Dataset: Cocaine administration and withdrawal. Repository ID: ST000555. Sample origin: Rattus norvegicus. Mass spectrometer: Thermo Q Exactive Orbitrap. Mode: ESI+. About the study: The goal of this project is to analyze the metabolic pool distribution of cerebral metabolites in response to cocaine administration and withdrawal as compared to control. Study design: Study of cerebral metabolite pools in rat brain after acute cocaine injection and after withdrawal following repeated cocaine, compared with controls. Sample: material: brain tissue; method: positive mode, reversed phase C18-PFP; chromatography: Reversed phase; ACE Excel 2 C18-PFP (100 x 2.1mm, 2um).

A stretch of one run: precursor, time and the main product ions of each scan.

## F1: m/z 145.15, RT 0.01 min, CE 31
+++, over 30%: 127.09,85.14 | +, up to 10%: 103.20,99.11,86.14

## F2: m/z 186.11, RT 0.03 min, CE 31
+++, over 30%: 170.04,169.06,168.21,167.12,110.18 | ++, 10 to 30%: 157.06,151.07,143.12,139.14,123.15,120.02,104.13 | +, up to 10%: 159.18,158.20,154.22,153.17,150.09,149.15,142.43,141.08,140.15,138.31,129.21,127.27,126.07,125.05,114.12,111.13,109.25,107.24,100.11,97.23,95.15,77.18,71.22

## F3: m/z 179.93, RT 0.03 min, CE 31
+++, over 30%: 163.06,162.07,133.08 | ++, 10 to 30%: 161.13,152.08,151.07,134.19 | +, up to 10%: 165.17,160.47,150.26,148.08,146.96,145.11,138.18,137.06,135.16,132.10,123.07,119.10,105.08

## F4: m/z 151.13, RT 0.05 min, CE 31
+++, over 30%: 133.10,132.00,123.10,109.10,107.10 | +, up to 10%: 134.04,131.32,124.19,122.14,105.11,104.35,95.19,93.09,91.17,89.04,59.20

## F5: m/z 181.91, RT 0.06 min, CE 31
+++, over 30%: 135.19,134.16,133.14 | ++, 10 to 30%: 164.06,163.28,138.18 | +, up to 10%: 165.09,162.09,154.18,153.10,148.94,140.17,139.20,136.22,123.12,121.08,105.11

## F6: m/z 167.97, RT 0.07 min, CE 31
+++, over 30%: 151.08,150.04,149.11,139.14,121.07 | ++, 10 to 30%: 140.12,125.17,124.07,123.11,122.09,107.17 | +, up to 10%: 148.50,141.08,138.35,137.11,136.15,135.08,131.27,130.10,126.04,111.16,109.18,108.08,105.13,97.10,93.18,83.13,82.07,81.22,71.17

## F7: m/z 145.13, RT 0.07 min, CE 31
+++, over 30%: 127.10,85.17 | +, up to 10%: 103.18,99.12,86.21

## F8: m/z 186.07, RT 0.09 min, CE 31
+++, over 30%: 170.00,169.05,168.19,167.07,110.11 | ++, 10 to 30%: 157.13,151.09,143.12,139.13,123.18 | +, up to 10%: 158.13,153.02,150.30,149.18,146.02,144.14,142.39,141.17,140.25,138.17,129.13,126.13,125.19,121.23,120.10,111.18,104.13,97.16,95.12,77.08,73.14

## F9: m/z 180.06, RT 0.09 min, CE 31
+++, over 30%: 163.04,162.05,134.10,133.10 | ++, 10 to 30%: 161.10,152.12,151.04,138.23,135.15 | +, up to 10%: 165.15,164.15,147.01,145.16,137.15,132.22,123.16,120.13,105.12

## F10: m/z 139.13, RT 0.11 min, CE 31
+++, over 30%: 121.10 | +, up to 10%: 111.14,95.19,93.12,83.17,81.13

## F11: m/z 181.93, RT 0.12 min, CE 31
+++, over 30%: 135.11,134.13,133.11 | ++, 10 to 30%: 164.04,163.23,154.09 | +, up to 10%: 165.06,162.07,161.13,153.14,139.23,138.26,136.17,123.21,105.16

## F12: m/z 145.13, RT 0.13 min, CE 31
+++, over 30%: 127.06,85.12 | +, up to 10%: 103.13,99.18,86.12

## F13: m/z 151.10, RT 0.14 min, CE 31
+++, over 30%: 133.07,132.01,123.11,109.09,107.10 | ++, 10 to 30%: 93.18 | +, up to 10%: 134.10,131.33,124.17,122.13,105.16,104.17,95.11,91.17,89.19,59.11

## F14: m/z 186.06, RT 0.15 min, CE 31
+++, over 30%: 170.09,169.05,168.23,167.13,110.11 | ++, 10 to 30%: 157.09,151.19,143.09,139.14,123.11,120.04 | +, up to 10%: 158.10,153.03,150.31,149.23,144.12,142.30,141.06,140.16,138.14,127.20,126.11,125.14,114.13,111.23,104.12,100.13,97.18,95.13,77.10,74.17

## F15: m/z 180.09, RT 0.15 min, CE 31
+++, over 30%: 163.13,161.99,134.13,133.12 | ++, 10 to 30%: 160.97,152.08,138.16,135.07 | +, up to 10%: 165.18,164.27,151.00,148.99,146.79,145.18,137.20,136.13,132.16,123.08,119.15,105.13

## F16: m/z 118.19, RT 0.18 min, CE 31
+++, over 30%: 100.09,72.12 | ++, 10 to 30%: 101.10 | +, up to 10%: 118.12,99.18,91.25,90.23,89.53,87.17,86.25,76.17,75.09,74.11,73.22,71.25,59.18,58.10

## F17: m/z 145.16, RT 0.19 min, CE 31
+++, over 30%: 127.05,85.13 | +, up to 10%: 103.11,99.10,86.11

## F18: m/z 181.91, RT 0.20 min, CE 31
+++, over 30%: 135.20,134.15,133.16 | ++, 10 to 30%: 164.05,163.28 | +, up to 10%: 165.03,162.05,161.12,154.08,153.15,139.17,138.15,136.20,105.17

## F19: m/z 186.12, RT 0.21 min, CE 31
+++, over 30%: 170.03,169.05,168.19,167.07,110.10 | ++, 10 to 30%: 157.06,151.19,143.03,139.11,123.19,119.99,104.06,95.14 | +, up to 10%: 159.24,158.13,154.16,153.06,150.26,149.14,143.95,142.16,141.18,140.22,137.96,126.11,125.29,121.19,111.22,100.11,97.21,77.11

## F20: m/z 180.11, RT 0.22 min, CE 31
+++, over 30%: 163.05,162.01,134.15,133.13 | ++, 10 to 30%: 152.08,138.16,135.13 | +, up to 10%: 165.20,164.18,160.98,153.12,151.01,147.05,145.07,137.08,132.33,123.21,121.22,105.20

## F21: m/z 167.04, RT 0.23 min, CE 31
+++, over 30%: 149.07,139.17,121.08,120.11 | ++, 10 to 30%: 150.17,148.01,138.15,125.15,123.11,107.20,105.06 | +, up to 10%: 167.16,140.23,137.48,136.14,135.06,134.01,131.05,129.81,126.07,124.07,122.11,111.17,110.11,109.13,108.17,103.12,101.01,97.27,95.17,94.25,81.15

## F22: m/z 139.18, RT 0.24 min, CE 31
+++, over 30%: 121.10 | +, up to 10%: 122.19,111.08,95.11,93.07,83.14,81.11

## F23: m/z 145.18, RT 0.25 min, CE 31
+++, over 30%: 127.05,85.14 | +, up to 10%: 103.21,99.11,86.11

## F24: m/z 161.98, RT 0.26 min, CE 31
+++, over 30%: 145.07,144.05,143.06,119.12 | ++, 10 to 30%: 134.10,133.18,132.08,130.09,118.17,117.19,116.05,115.16,105.15,87.19 | +, up to 10%: 161.89,153.32,145.98,135.00,131.18,129.36,128.48,127.03,125.10,121.16,120.11,114.27,113.20,102.15,101.17,100.15,99.11,97.17,91.01,88.03,86.24,73.15

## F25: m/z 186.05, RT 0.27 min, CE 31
+++, over 30%: 170.08,169.02,168.21,167.06,110.11 | ++, 10 to 30%: 157.14,151.05,142.89,139.15,123.15,120.09 | +, up to 10%: 158.13,154.15,153.09,150.17,149.19,141.19,140.13,138.20,129.08,126.17,125.17,114.20,111.13,109.24,107.14,104.05,95.12,77.17,75.15

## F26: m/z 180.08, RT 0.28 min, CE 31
+++, over 30%: 163.06,162.07,134.20,133.14 | ++, 10 to 30%: 161.14,152.05,138.17,135.22 | +, up to 10%: 165.17,164.22,152.99,151.05,145.18,144.13,137.07,132.19,123.14,105.12

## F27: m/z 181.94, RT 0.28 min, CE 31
+++, over 30%: 164.01,135.13,134.14,133.15 | ++, 10 to 30%: 163.08,154.09,138.14 | +, up to 10%: 165.02,162.00,153.17,149.05,139.18,136.12,121.09,105.14

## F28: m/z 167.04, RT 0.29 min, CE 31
+++, over 30%: 149.06,139.09,121.17,120.10 | ++, 10 to 30%: 150.14,148.10,138.08,125.10,123.13,107.22,105.18 | +, up to 10%: 140.16,137.14,136.16,135.10,134.13,131.14,130.08,126.09,124.24,122.08,119.06,111.21,109.20,106.22,97.07,95.14,93.21,86.19,81.21,79.14

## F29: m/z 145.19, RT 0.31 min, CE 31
+++, over 30%: 127.06,85.14 | +, up to 10%: 103.22,99.11,86.11

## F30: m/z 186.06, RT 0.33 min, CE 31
+++, over 30%: 170.02,169.06,168.21,167.09,110.07 | ++, 10 to 30%: 157.13,151.14,142.93,139.07,123.21,120.12,95.05 | +, up to 10%: 158.16,156.37,153.12,150.13,149.12,141.14,140.08,138.06,126.18,125.09,111.19,104.13,100.11,97.23,77.15

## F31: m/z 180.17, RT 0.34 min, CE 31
+++, over 30%: 163.09,162.15,134.13,133.15 | ++, 10 to 30%: 161.31,152.12,138.13,135.10 | +, up to 10%: 164.19,153.14,151.04,145.04,137.13,132.29,105.08

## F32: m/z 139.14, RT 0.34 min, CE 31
+++, over 30%: 121.10 | +, up to 10%: 122.20,111.16,95.13,93.12,83.09,81.10

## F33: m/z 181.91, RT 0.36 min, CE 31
+++, over 30%: 135.11,134.14,133.17 | ++, 10 to 30%: 164.03,163.14,154.13,138.16 | +, up to 10%: 165.09,162.02,153.33,149.13,139.10,136.13,123.20,105.13

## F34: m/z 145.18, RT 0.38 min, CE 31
+++, over 30%: 127.10,85.14 | +, up to 10%: 103.19,99.12,86.12

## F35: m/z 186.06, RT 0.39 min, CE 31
+++, over 30%: 170.03,169.02,168.24,167.06,110.11 | ++, 10 to 30%: 157.07,150.94,142.92,139.12,123.22,104.05,95.11 | +, up to 10%: 158.18,153.06,149.26,141.14,140.09,138.15,126.11,125.12,120.11,111.19,109.18,100.13,97.08,77.16

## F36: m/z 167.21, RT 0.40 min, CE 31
+++, over 30%: 149.06,139.18,121.10 | ++, 10 to 30%: 150.16,148.12,140.17,138.29,125.08,123.20,120.06,107.12,105.15 | +, up to 10%: 166.87,151.16,137.49,136.14,134.99,131.20,130.13,126.13,124.25,122.13,111.16,109.12,108.17,98.22,97.19,95.16,93.20,81.06

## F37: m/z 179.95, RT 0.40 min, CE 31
+++, over 30%: 163.13,162.04,133.13 | ++, 10 to 30%: 161.07,152.13,151.08,134.11 | +, up to 10%: 165.11,164.24,150.14,149.17,147.98,147.03,145.00,138.23,137.15,135.22,132.16,123.16,105.15

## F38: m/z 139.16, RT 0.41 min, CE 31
+++, over 30%: 121.10 | +, up to 10%: 122.09,111.20,95.12,93.14,83.11,81.14

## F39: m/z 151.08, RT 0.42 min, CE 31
+++, over 30%: 133.10,132.02,123.13,109.09,107.09 | ++, 10 to 30%: 93.17 | +, up to 10%: 134.17,131.34,124.25,122.30,105.19,104.16,95.25,91.22,89.08

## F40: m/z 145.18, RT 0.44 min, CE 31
+++, over 30%: 127.07,85.11 | +, up to 10%: 103.19,99.22,86.18
